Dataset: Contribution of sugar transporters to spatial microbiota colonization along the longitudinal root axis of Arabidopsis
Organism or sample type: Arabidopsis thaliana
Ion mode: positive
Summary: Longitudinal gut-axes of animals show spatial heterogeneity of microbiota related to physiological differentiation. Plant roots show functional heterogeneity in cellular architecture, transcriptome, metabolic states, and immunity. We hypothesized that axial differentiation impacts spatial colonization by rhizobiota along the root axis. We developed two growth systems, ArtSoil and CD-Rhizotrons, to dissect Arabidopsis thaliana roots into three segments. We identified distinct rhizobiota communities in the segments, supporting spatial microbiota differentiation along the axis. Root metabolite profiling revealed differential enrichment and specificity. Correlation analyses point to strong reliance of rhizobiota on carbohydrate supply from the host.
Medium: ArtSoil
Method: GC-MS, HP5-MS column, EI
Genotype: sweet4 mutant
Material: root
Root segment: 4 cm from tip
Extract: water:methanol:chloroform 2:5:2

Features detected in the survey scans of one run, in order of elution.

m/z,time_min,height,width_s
171.1,23.92,9.2e3,2
245.2,23.92,9.2e3,2
158.1,23.92,9.2e3,2
261.2,23.92,9.2e3,2
185.1,23.92,9.1e3,2
247.2,23.92,9.0e3,2
144.1,23.92,8.9e3,2
122.1,23.92,8.9e3,2
187.1,23.92,8.6e3,2
197.1,23.92,8.0e3,2
273.2,23.92,6.8e3,2
169.1,23.92,6.8e3,2
302.3,23.92,6.5e3,2
228.2,23.92,6.4e3,2
241.2,23.92,6.3e3,2
235.2,23.92,6.2e3,2
179.1,23.92,5.8e3,3
110.1,23.92,5.4e3,3
233.2,23.92,5.3e3,2
216.2,23.92,4.9e3,2
204.1,23.92,4.8e3,3
195.1,23.92,4.6e3,3
141.1,23.92,4.1e3,2
116.0,23.92,4.1e3,2
301.3,23.92,3.8e3,2
142.0,23.92,3.8e3,3
342.2,23.92,3.8e3,3
176.1,23.92,3.5e3,2
289.2,23.92,3.5e3,2
101.0,23.92,3.5e3,3
353.3,23.92,3.3e3,2
211.1,23.92,3.3e3,3
153.1,23.92,3.3e3,2
80.0,23.92,3.1e3,3
190.1,23.92,3.1e3,2
89.0,23.92,3.0e3,3
239.1,23.92,3.0e3,3
328.1,23.92,3.0e3,4
339.2,23.92,2.7e3,2
243.1,23.92,2.6e3,2
170.0,23.92,2.5e3,2
138.1,23.92,2.4e3,2
194.0,23.92,2.3e3,3
232.1,23.92,2.3e3,3
184.1,23.92,1.9e3,2
299.0,23.92,1.8e3,4
444.3,23.92,1.8e3,2
180.0,23.92,1.8e3,3
313.1,23.92,1.8e3,3
225.1,23.92,1.7e3,3
355.3,23.93,1.2e4,2
303.3,23.93,1.2e4,2
329.2,23.93,1.2e4,2
162.1,23.93,1.1e4,2
259.2,23.93,9.9e3,2
229.2,23.93,8.4e3,2
354.3,23.93,8.2e3,2
174.1,23.93,8.2e3,2
214.1,23.93,8.0e3,2
287.3,23.93,7.1e3,2
231.2,23.93,6.9e3,2
115.0,23.93,6.7e3,3
118.1,23.93,5.7e3,2
181.1,23.93,5.2e3,2
92.1,23.93,5.2e3,2
205.1,23.93,5.2e3,3
172.1,23.93,5.1e3,2
219.1,23.93,4.9e3,3
182.1,23.93,3.8e3,2
484.4,23.93,3.6e3,3
186.1,23.93,3.4e3,2
345.2,23.93,3.1e3,2
248.2,23.93,2.7e3,2
61.0,23.93,2.6e3,3
104.1,23.93,2.3e3,2
242.1,23.93,2.0e3,2
206.0,23.93,1.8e3,4
227.1,23.93,6.9e3,2
156.0,23.93,5.3e3,3
395.4,23.93,5.2e3,2
168.1,23.93,2.5e3,2
485.4,23.93,2.5e3,2
167.0,23.93,2.5e3,3
271.1,23.93,1.8e3,3
215.1,24.01,2.1e3,2
356.0,24.36,2.2e3,11
295.1,24.37,2.9e3,6
221.1,24.38,6.2e3,10
222.0,24.40,2.0e3,8
430.1,24.43,1.7e3,14
401.0,24.67,3.3e3,3
432.1,24.67,2.2e3,3
267.0,24.67,7.0e3,4
328.0,24.67,2.0e3,9
339.0,24.67,1.7e3,3
503.1,24.67,7.5e3,3
283.0,24.67,7.3e3,4
415.0,24.67,3.7e3,3
279.0,24.67,2.4e3,3
398.9,24.67,1.8e3,2
